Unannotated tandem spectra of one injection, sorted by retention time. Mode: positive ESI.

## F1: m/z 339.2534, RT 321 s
142.086|999
114.091|834
100.111|403
112.086|308
213.159|279
227.176|267
185.165|258
326.244|231
128.106|214
156.101|180
225.171|175
244.213|152
196.133|87
143.089|81
255.170|69
199.180|63
95.059|59
210.149|59
115.093|53
141.113|52
283.718|46
214.163|44
327.246|43
339.257|41
116.070|39

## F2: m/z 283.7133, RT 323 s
192.093|999
220.088|868
191.086|598
203.085|285
202.077|191
160.021|175
204.092|157
193.097|151
221.092|121
116.070|120
144.080|117
219.080|108
205.101|105
155.061|87
130.065|81
115.054|72
235.112|69
110.069|58
190.079|56
172.021|56
178.078|54
128.107|51
103.053|47
241.044|39
163.050|37
105.034|34
186.040|34
192.139|31

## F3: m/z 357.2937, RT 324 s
239.028|999
160.022|782
116.070|415
241.043|285
267.022|173
342.056|151
208.063|136
240.031|117
172.021|104
211.033|103
110.070|93
161.024|91
227.103|89
314.059|85
120.080|74
144.081|74
213.048|73
186.036|71
130.065|67
195.152|67
296.050|63
195.055|59
144.043|54
158.098|53
173.029|53
220.090|50
155.060|47
343.059|47

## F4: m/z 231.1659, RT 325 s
212.118|999
144.045|979
130.063|651
104.052|625
195.090|580
103.053|561
182.116|541
102.053|522
116.050|509
115.053|458
125.069|458
185.109|458
206.084|438
133.031|432
202.078|419
155.060|393
116.064|387
118.064|380
193.039|335
96.044|329
143.060|322
95.056|316
156.063|303
140.068|297
170.085|297
98.058|290
140.051|290
181.102|290

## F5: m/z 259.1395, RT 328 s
130.064|999
144.043|667
213.139|513
118.065|492
157.076|474
144.078|358
214.142|316
116.048|253
171.090|230
120.078|222
185.073|214
131.066|206
158.081|167
184.113|157
103.054|145
192.093|129
110.070|128
105.069|123
134.956|108
140.050|106
142.062|105
188.017|103
116.070|100
143.058|93
169.087|93
175.121|92
155.060|85
170.096|85

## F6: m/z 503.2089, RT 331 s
229.097|999
184.076|462
230.100|127
183.091|105
130.065|87
188.071|71
503.213|51
185.079|46
283.144|39
257.092|35

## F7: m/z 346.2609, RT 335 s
114.091|999
100.111|830
142.086|491
128.106|486
274.065|208
215.081|207
112.086|199
156.101|192
247.053|159
244.213|138
144.043|117
132.043|111
302.096|107
185.165|102
340.261|77
199.180|72
249.069|71
176.017|71
227.179|70
210.151|62
213.162|62
95.059|61
130.065|58
146.058|55
129.109|53
115.092|52
100.021|48
131.129|48

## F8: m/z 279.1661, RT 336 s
192.093|999
220.088|859
120.080|674
191.085|524
203.085|273
221.092|184
205.100|173
193.097|155
204.092|154
202.077|145
121.083|131
103.053|129
235.113|96
115.052|83
110.070|74
219.081|72
190.078|70
163.051|69
105.033|65
142.042|60
144.043|60
105.069|57
155.060|44
132.079|39
118.065|38
178.085|35
130.066|34

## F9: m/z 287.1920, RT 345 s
128.106|999
132.101|216
132.080|159
178.086|152
130.064|87
129.110|80
105.069|54
118.065|50
211.145|48
120.080|46
156.102|39
144.045|39
224.080|37

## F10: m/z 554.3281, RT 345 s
148.075|999
266.085|971
160.043|797
283.111|676
551.290|499
150.090|464
107.048|391
116.070|387
396.194|243
128.106|237
213.123|216
269.185|215
131.116|207
552.292|199
156.101|187
267.086|162
284.115|160
177.070|154
164.095|149
261.159|144
286.154|142
338.206|135
290.155|134
134.026|132
180.114|107
445.248|107
149.078|106
147.069|104

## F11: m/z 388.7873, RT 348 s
142.086|999
326.243|616
114.090|480
276.710|397
220.167|362
112.086|344
225.171|270
333.252|268
213.160|259
196.133|195
185.164|177
255.170|170
340.259|163
227.175|137
327.247|112
277.211|112
333.754|100
143.089|65
282.715|51
150.129|45
95.059|40
388.791|36
214.163|31
341.263|31
226.174|30

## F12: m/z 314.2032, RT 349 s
173.128|999
116.070|343
233.142|279
130.065|249
103.053|232
128.106|213
144.043|177
196.094|173
197.099|171
143.061|170
98.058|168
120.080|166
181.076|161
129.101|147
201.122|133
144.063|132
310.182|128
195.090|118
158.062|116
128.070|104
311.188|104
120.058|99
174.129|99
261.133|99
295.124|97
110.070|95
125.071|95
226.119|95

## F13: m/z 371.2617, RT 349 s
143.117|999
171.113|641
260.197|526
147.112|496
371.265|468
213.159|464
185.165|383
261.123|220
129.102|214
359.264|190
116.070|187
130.085|173
270.182|150
231.149|131
144.120|117
120.081|113
312.228|111
114.091|111
261.199|84
142.086|79
242.184|77
174.129|76
214.163|70
259.144|69
326.246|68
172.116|65
233.166|63
171.150|59

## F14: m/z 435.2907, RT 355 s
279.170|999
435.296|580
143.117|485
269.186|408
116.070|330
171.113|328
128.106|303
166.086|302
270.182|218
156.102|173
280.174|154
185.165|142
129.101|126
258.145|119
388.255|119
213.161|93
261.068|93
199.146|89
257.162|89
173.127|86
275.172|84
213.123|67
147.112|66
107.048|64
360.944|61
350.244|60
241.192|59
383.264|57

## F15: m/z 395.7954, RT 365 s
142.086|999
326.244|562
114.090|486
340.259|431
112.086|333
276.709|261
213.159|253
227.175|230
220.167|224
185.165|218
100.111|198
239.186|161
196.133|122
327.247|102
255.171|96
354.274|90
340.762|84
283.718|83
143.089|77
277.212|76
210.149|60
225.171|59
156.102|58
128.106|56
341.262|56
395.798|53
269.185|48
115.094|46

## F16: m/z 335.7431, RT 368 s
171.149|999
260.197|841
147.112|805
185.165|636
213.160|557
129.102|416
199.144|399
130.085|364
172.152|120
261.200|100
312.228|88
242.186|87
130.065|87
214.163|65
200.148|61
186.167|60
259.144|47
326.243|44
148.115|39
335.746|35
144.045|32

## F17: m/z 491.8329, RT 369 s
491.837|999
185.129|492
284.196|201
388.256|182
275.171|141
256.203|120
487.323|98
213.159|97
383.265|92
258.145|81
143.117|80
355.271|79
257.160|75
131.117|72
147.113|69
435.293|59
242.151|57
185.165|55
116.069|53
129.101|45
171.112|41
312.228|41
285.200|38
351.203|38
270.183|38
384.268|36
214.162|36
186.131|30

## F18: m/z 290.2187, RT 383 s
178.086|999
129.102|487
211.143|265
132.101|166
290.220|161
257.197|155
95.083|108
179.091|102
134.976|91
132.080|89
144.043|83
216.160|82
147.112|81
266.204|80
259.194|72
258.191|69
112.074|62
174.054|61
128.107|60
115.085|57
243.185|54
245.176|52
107.085|51
271.106|51
149.023|49
263.088|49
275.208|48
146.026|47

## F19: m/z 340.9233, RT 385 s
323.139|999
324.141|220
277.134|141
305.129|105
129.102|103
295.145|95
174.054|88
249.139|70
116.071|66
325.146|49
192.102|47
340.927|44
296.148|39
147.113|36
339.232|33
134.955|30

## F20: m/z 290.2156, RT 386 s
178.086|999
129.102|422
144.044|201
257.199|138
132.080|132
211.144|130
95.085|87
245.129|84
179.090|82
132.100|65
275.208|65
147.113|57
187.108|54
199.123|50
176.086|48
246.134|43
115.086|39
221.094|39
114.104|38
101.108|36
205.102|36
201.123|34
105.067|34
145.076|33
149.132|33
130.105|32

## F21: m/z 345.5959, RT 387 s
144.043|999
324.141|714
116.069|648
129.101|468
342.156|437
204.031|414
319.075|398
130.066|363
275.048|328
342.207|304
329.114|285
155.069|281
162.038|265
182.083|258
120.081|254
275.083|250
343.074|250
151.049|242
340.927|242
336.250|234
301.154|226
308.897|226
289.154|222
131.090|219
308.981|215
128.069|211
324.290|207
160.021|203

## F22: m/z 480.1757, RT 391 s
287.139|999
130.065|538
259.144|327
158.060|202
288.142|169
213.136|157
241.132|123
321.127|102
408.157|84
160.021|67
275.121|64
160.060|64
116.069|61
131.067|56
129.102|55
229.097|48
144.045|48
159.063|42
260.148|38
299.136|37
319.112|37
242.138|34
273.104|33
184.112|31
173.071|31
289.147|31

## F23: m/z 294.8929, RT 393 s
129.101|999
275.208|249
257.197|233
266.203|183
147.113|154
95.084|125
280.881|121
130.085|119
276.209|103
294.897|90
101.106|85
274.877|82
288.894|68
130.105|64
281.215|62
270.206|61
266.703|60
109.100|54
240.171|51
268.226|48
258.191|46
116.070|38
123.116|36
97.100|33
137.131|31

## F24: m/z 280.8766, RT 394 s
220.088|999
129.102|575
167.081|270
205.101|180
221.092|176
235.112|156
120.043|146
192.093|119
95.084|103
257.198|100
275.208|70
115.086|63
203.085|61
109.100|57
243.181|53
263.107|53
231.079|48
101.107|47
274.879|47
130.105|46
266.203|44
236.115|40
147.112|38
119.085|38
280.879|36
204.093|36
120.080|34
261.161|32

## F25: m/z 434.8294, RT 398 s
434.834|999
129.102|314
275.208|155
425.828|115
243.181|111
147.112|74
426.327|74
257.197|61
324.290|53
426.833|46
130.085|40
315.736|30
130.104|28
427.336|28
276.211|26
101.106|22
244.183|19
389.286|17
258.184|15
226.156|14
312.289|13
325.293|13
259.195|13
417.317|12
371.276|12
416.823|11
115.086|10
352.284|10

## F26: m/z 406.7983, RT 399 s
129.102|999
144.043|932
378.963|738
116.070|617
220.085|562
385.293|504
120.083|391
199.091|382
130.086|369
374.963|369
276.210|360
182.117|351
213.123|338
379.290|329
370.279|310
405.134|297
147.112|292
134.978|288
203.087|288
247.032|283
287.141|283
118.982|279
404.128|274
205.096|270
257.198|266
130.065|261
263.107|261
303.731|261

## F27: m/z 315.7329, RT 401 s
129.101|999
132.102|202
156.101|182
130.104|161
147.113|144
130.086|143
95.085|130
162.974|115
257.199|106
115.086|96
201.125|72
275.207|69
133.103|62
266.129|59
275.049|56
128.069|54
135.116|54
180.984|53
209.072|53
201.141|51
243.180|50
97.100|50
173.070|50
166.082|48
270.179|47
124.074|45
152.071|45
143.116|44

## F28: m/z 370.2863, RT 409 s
370.290|999
364.287|228
129.102|150
290.221|98
115.086|88
368.288|69
257.197|57
364.954|49
243.181|38
358.946|28
326.304|27
365.286|23
298.880|21
95.084|20
361.262|17
121.101|16
361.759|16
290.890|16
359.277|16
350.270|15
284.879|13

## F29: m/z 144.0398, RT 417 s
116.048|999
103.054|329
118.065|308
144.043|228
100.955|156
105.032|139
129.051|131
128.944|114
128.059|110
100.110|97
134.917|89
130.063|80
95.048|76
98.963|67
116.907|67
117.057|67
112.954|63
125.030|59
100.976|51
112.995|51

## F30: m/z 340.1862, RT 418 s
103.053|999
181.101|864
166.078|466
131.049|330
129.102|277
294.185|269
134.955|214
209.097|173
165.069|121
221.097|109
179.086|106
167.083|104
249.094|104
182.106|96
193.101|80
130.065|77
104.056|73
95.085|70
132.048|67
96.079|66
147.113|64
115.055|63
115.085|63
203.084|63
174.055|60
132.099|54
168.989|53
105.032|52

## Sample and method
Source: Photorhabdus or Xenorhabdus
Acquired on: impact
Preparation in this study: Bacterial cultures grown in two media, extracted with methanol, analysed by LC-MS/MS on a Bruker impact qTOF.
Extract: methanol
Method: Bruker impact qTOF LC-MS/MS
Material: bacterial culture extract
Title: PhotoXeno Thai screen
Accession: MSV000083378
